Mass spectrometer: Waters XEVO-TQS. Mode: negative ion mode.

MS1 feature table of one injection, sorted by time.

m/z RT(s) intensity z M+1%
393.845 131 1.8e6 - -
293.960 131 1.7e6 - -
305.165 131 1.4e6 - -
225.958 131 1.4e6 - -
208.925 131 1.4e6 - -
60.738 131 1.4e6 - -
115.046 131 1.4e6 - -
293.704 131 1.3e6 - -
133.105 131 1.3e6 - -
229.160 131 1.3e6 - -
179.212 131 1.1e6 - -
181.261 131 9.0e5 - -
134.962 133 3.0e6 - -
208.861 133 2.3e6 - -
178.636 133 2.0e6 - -
209.245 133 1.8e6 - -
228.775 133 1.5e6 - -
162.755 133 1.5e6 - -
293.576 133 1.4e6 - -
163.075 133 1.3e6 - -
97.050 133 1.2e6 - -
130.928 133 1.2e6 - -
297.610 133 1.0e6 - -
168.390 135 1.2e7 - -
209.053 135 2.7e6 - -
324.759 135 2.6e6 - -
124.075 135 2.3e6 - -
134.514 135 1.9e6 - -
208.669 135 1.8e6 - -
214.304 135 1.8e6 - -
295.881 135 1.6e6 - -
114.982 135 1.4e6 - -
302.796 135 1.2e6 - -
212.383 137 3.6e6 - -
135.090 137 2.7e6 - -
134.898 137 2.6e6 - -
123.563 137 2.6e6 - -
134.770 137 2.5e6 - -
125.869 137 2.1e6 - -
209.117 137 2.1e6 - -
294.088 137 2.0e6 - -
135.154 137 1.9e6 - -
146.361 137 1.5e6 - -
283.843 137 1.3e6 - -
295.753 137 1.3e6 - -
130.672 137 1.3e6 - -
205.851 137 1.0e6 - -
146.489 139 5.7e6 - -
94.937 139 3.0e6 - -
215.008 139 2.8e6 - -
134.578 139 2.6e6 - -
208.989 139 2.5e6 - -
215.200 139 1.8e6 - -
207.836 139 1.8e6 - -
224.933 139 1.6e6 - -
296.906 139 1.6e6 - -
393.717 139 1.2e6 - -
130.608 139 1.1e6 - -
514.467 141 3.4e6 - -
214.496 141 2.7e6 - -
214.944 141 2.4e6 - -
209.181 141 2.3e6 - -
134.706 141 2.3e6 - -
215.072 141 2.2e6 - -
228.839 141 2.0e6 - -
134.642 141 1.9e6 - -
229.224 141 1.8e6 - -
228.711 141 1.6e6 - -
223.397 141 1.6e6 - -
215.712 141 1.6e6 - -
208.541 141 1.5e6 - -
223.973 141 1.3e6 - -
311.504 141 1.1e6 - -
228.583 141 1.0e6 - -
245.040 143 3.1e6 - -
134.834 143 2.9e6 - -
169.863 143 2.8e6 - -
123.883 143 2.8e6 - -
125.740 143 2.7e6 - -
123.691 143 2.6e6 - -
244.528 143 2.5e6 - -
181.069 143 2.3e6 - -
245.296 143 2.1e6 - -
180.749 143 2.0e6 - -
135.218 143 1.4e6 - -
244.976 145 2.8e6 - -
245.104 145 2.5e6 - -
244.592 145 2.5e6 - -
180.813 145 2.3e6 - -
245.168 145 2.1e6 - -
180.685 145 2.0e6 - -
208.733 145 1.9e6 - -
311.248 145 1.9e6 - -
178.508 145 1.5e6 - -
255.733 145 1.0e6 - -
226.854 145 9.1e5 - -
244.720 147 3.6e6 - -
180.557 147 2.5e6 - -
228.967 147 2.5e6 - -
123.627 147 2.5e6 - -
180.941 147 2.2e6 - -
304.845 147 2.2e6 - -
245.232 147 2.0e6 - -
126.189 147 1.5e6 - -
115.110 147 1.5e6 - -
216.801 147 1.5e6 - -
295.945 147 1.4e6 - -
223.525 147 1.3e6 - -
216.737 147 1.2e6 - -
181.325 147 1.2e6 - -
255.477 149 5.0e6 - -
244.912 149 3.1e6 - -
244.784 149 3.0e6 - -
126.061 149 2.7e6 - -
244.656 149 2.7e6 - -
214.368 149 2.3e6 - -
180.621 149 2.2e6 - -
217.121 149 2.2e6 - -
180.877 149 2.1e6 - -
214.688 149 2.1e6 - -
283.715 149 2.0e6 - -
134.450 149 1.8e6 - -
293.512 149 1.4e6 - -
293.832 149 1.2e6 - -
302.668 149 1.1e6 - -
96.922 149 9.7e5 - -
224.613 149 8.2e5 - -
181.005 151 2.3e6 - -
339.101 151 1.8e6 - -
125.612 151 1.8e6 - -
215.520 151 1.7e6 - -
181.133 151 1.6e6 - -
229.096 151 1.6e6 - -
174.858 151 1.3e6 - -
130.864 151 1.1e6 - -
174.666 151 1.1e6 - -
246.833 151 1.1e6 - -
147.001 153 5.6e6 - -
146.425 153 4.1e6 - -
125.676 153 2.2e6 - -
241.070 153 1.8e6 - -
114.854 153 1.8e6 - -
223.845 153 1.7e6 - -
116.839 153 1.7e6 - -
180.493 153 1.6e6 - -
181.261 153 1.4e6 - -
131.120 153 1.4e6 - -
178.764 153 1.3e6 - -
247.025 153 9.7e5 - -
194.965 155 3.1e6 - -
162.819 155 1.8e6 - -
283.779 155 1.7e6 - -
194.773 155 1.6e6 - -
205.723 155 1.5e6 - -
175.178 155 1.3e6 - -
146.937 157 5.8e6 - -
219.426 157 2.1e6 - -
195.157 157 1.8e6 - -
215.328 157 1.6e6 - -
216.929 157 1.4e6 - -
284.484 157 1.2e6 - -
203.866 157 1.1e6 - -
94.553 157 1.0e6 - -
244.848 159 3.6e6 - -
95.193 159 1.7e6 - -
179.084 159 1.6e6 - -
293.768 159 1.1e6 - -
296.009 159 1.1e6 - -
124.139 161 3.5e6 - -
94.809 161 2.4e6 - -
94.681 161 1.9e6 - -
295.625 161 1.3e6 - -
178.444 161 1.3e6 - -
174.730 161 1.2e6 - -
114.790 161 1.2e6 - -
207.964 163 1.8e6 - -
215.969 163 1.4e6 - -
163.203 163 9.3e5 - -
60.610 163 9.2e5 - -
293.512 165 1.7e6 - -
208.284 165 1.7e6 - -
297.098 165 1.4e6 - -
126.125 165 1.0e6 - -
256.053 165 9.7e5 - -
208.220 167 2.1e6 - -
124.204 167 1.7e6 - -
310.736 167 1.4e6 - -
295.689 167 1.3e6 - -
197.398 169 8.0e6 - -
218.402 169 6.3e6 - -
197.462 169 3.7e6 - -
297.290 169 1.5e6 - -
62.339 169 1.4e6 - -
178.508 169 1.1e6 - -
219.619 169 1.1e6 - -
262.777 171 1.7e7 - -
262.905 171 1.7e7 - -
218.466 171 1.7e7 - -
263.033 171 1.6e7 - -
197.334 171 1.5e7 - -
